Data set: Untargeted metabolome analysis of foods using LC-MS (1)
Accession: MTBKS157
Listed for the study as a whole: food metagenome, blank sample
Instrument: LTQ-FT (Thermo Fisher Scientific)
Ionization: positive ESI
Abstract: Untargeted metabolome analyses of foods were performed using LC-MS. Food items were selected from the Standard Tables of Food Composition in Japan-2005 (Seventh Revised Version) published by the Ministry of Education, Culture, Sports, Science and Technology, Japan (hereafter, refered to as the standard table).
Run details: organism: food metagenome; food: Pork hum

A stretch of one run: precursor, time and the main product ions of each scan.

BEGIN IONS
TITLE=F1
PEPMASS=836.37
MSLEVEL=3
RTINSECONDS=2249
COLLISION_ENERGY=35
254.20 75
309.25 100
321.37 60
350.19 249
353.46 105
363.06 68
380.58 86
385.44 108
398.57 197
408.05 245
415.29 136
546.34 872
547.19 233
625.51 321
641.35 94
643.31 58
674.57 932
675.44 149
676.48 234
682.52 162
707.01 76
720.48 384
729.10 82
762.60 433
765.32 97
771.65 976
787.72 522
788.71 103
798.45 69
810.71 160
817.85 73
819.27 192
826.94 329
827.82 999
828.48 262
831.27 73
END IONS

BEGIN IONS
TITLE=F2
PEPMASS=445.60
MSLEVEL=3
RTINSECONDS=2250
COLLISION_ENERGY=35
129.14 29
159.03 20
187.07 28
334.10 32
342.88 58
381.35 20
382.19 21
383.45 80
387.58 27
389.93 68
391.14 40
399.53 27
401.45 27
407.26 999
408.36 44
433.70 108
434.38 34
439.46 261
440.07 23
END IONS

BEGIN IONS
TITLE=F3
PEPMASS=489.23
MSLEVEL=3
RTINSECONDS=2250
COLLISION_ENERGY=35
219.26 237
247.14 856
260.34 762
279.99 356
352.71 622
384.75 493
403.20 434
407.79 999
441.91 410
END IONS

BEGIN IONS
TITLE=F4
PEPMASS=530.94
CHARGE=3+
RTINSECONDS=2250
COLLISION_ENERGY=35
244.90 25
426.45 25
475.26 379
499.90 23
507.55 747
508.58 24
638.44 504
639.12 329
703.91 29
712.21 999
713.15 44
760.72 136
END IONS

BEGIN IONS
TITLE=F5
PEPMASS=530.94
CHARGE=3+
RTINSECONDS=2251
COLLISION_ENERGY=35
168.96 22
245.10 21
316.25 23
475.20 473
488.09 37
507.61 999
583.10 42
629.69 26
638.69 879
639.47 113
703.22 33
712.01 605
712.63 603
713.73 34
760.47 65
761.11 53
END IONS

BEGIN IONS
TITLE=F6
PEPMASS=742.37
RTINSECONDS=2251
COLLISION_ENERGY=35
513.26 81
530.44 255
554.39 85
626.55 90
631.43 109
643.57 356
644.66 125
649.22 124
650.20 88
653.90 556
656.75 93
659.97 268
670.49 146
671.74 95
673.84 103
677.53 480
683.37 105
684.04 105
688.52 82
689.61 127
694.61 219
697.53 130
698.73 555
700.54 94
701.37 128
703.42 79
705.90 999
708.79 132
720.25 313
720.99 291
723.78 135
726.11 654
726.95 73
729.16 139
730.62 129
733.71 72
END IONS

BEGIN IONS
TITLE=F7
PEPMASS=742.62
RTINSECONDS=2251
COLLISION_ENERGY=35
387.22 51
451.64 49
530.38 539
531.61 85
597.54 49
607.71 105
622.35 47
630.86 182
633.14 78
640.17 64
643.47 216
644.65 172
649.13 93
653.94 88
654.63 59
659.69 122
671.53 99
673.36 110
677.47 629
678.20 338
683.56 82
684.25 57
694.67 163
697.31 85
699.22 999
701.10 77
703.26 118
706.01 530
706.89 58
708.92 123
714.00 76
715.53 77
722.38 122
726.17 485
731.13 122
733.92 59
END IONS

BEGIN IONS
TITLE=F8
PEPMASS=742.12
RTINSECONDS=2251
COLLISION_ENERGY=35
457.22 95
516.21 143
530.49 206
531.26 145
536.24 180
565.28 129
569.18 115
596.34 100
610.30 351
622.57 185
626.28 97
631.25 152
632.68 70
640.83 217
642.92 134
643.66 192
644.42 333
653.79 81
659.80 166
665.82 78
671.65 172
673.06 143
677.54 999
684.51 122
689.25 88
692.12 98
694.43 171
698.52 469
701.02 73
703.23 103
705.93 494
708.17 201
719.93 149
726.11 378
729.25 417
733.94 273
END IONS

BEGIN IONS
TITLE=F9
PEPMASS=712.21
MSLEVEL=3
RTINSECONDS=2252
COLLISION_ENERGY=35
244.97 74
262.09 96
326.10 108
356.34 73
374.17 59
445.28 47
460.95 39
466.97 31
473.18 86
489.41 95
516.44 91
525.92 33
532.02 56
565.46 49
572.26 193
572.92 41
574.48 30
581.08 107
581.95 33
589.85 141
590.61 37
613.06 38
618.10 71
620.38 54
629.83 291
638.69 999
639.58 95
640.25 87
647.57 180
656.47 67
659.64 43
680.25 33
694.40 200
695.19 121
703.17 455
704.10 121
END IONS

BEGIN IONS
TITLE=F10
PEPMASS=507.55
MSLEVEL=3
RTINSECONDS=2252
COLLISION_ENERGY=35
167.42 260
217.04 934
245.15 999
245.83 96
262.13 459
282.82 692
285.54 135
326.30 132
361.30 86
402.41 328
425.13 202
425.98 482
452.17 267
454.20 56
464.25 37
471.51 234
475.84 106
489.57 380
END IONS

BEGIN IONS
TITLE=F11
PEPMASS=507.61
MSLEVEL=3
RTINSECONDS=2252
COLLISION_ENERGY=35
160.99 26
217.11 747
218.06 64
245.05 999
246.09 212
324.29 78
326.14 192
391.80 366
425.30 217
426.35 682
453.13 272
458.44 111
464.66 990
471.01 110
471.89 43
474.29 163
476.10 657
489.42 52
495.66 55
END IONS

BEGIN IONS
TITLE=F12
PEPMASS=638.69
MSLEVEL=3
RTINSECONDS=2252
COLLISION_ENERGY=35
201.11 39
211.32 120
226.97 253
240.34 36
244.15 87
244.76 87
247.95 31
262.10 141
344.20 85
361.11 84
373.97 38
384.15 120
386.49 108
394.81 114
445.36 67
473.32 60
474.39 41
489.18 56
498.70 36
499.40 75
502.53 248
503.36 87
507.88 271
526.09 376
541.87 55
565.32 990
575.00 44
590.58 437
595.06 134
607.48 62
618.61 132
620.44 198
621.31 116
629.83 999
630.83 97
631.79 29
END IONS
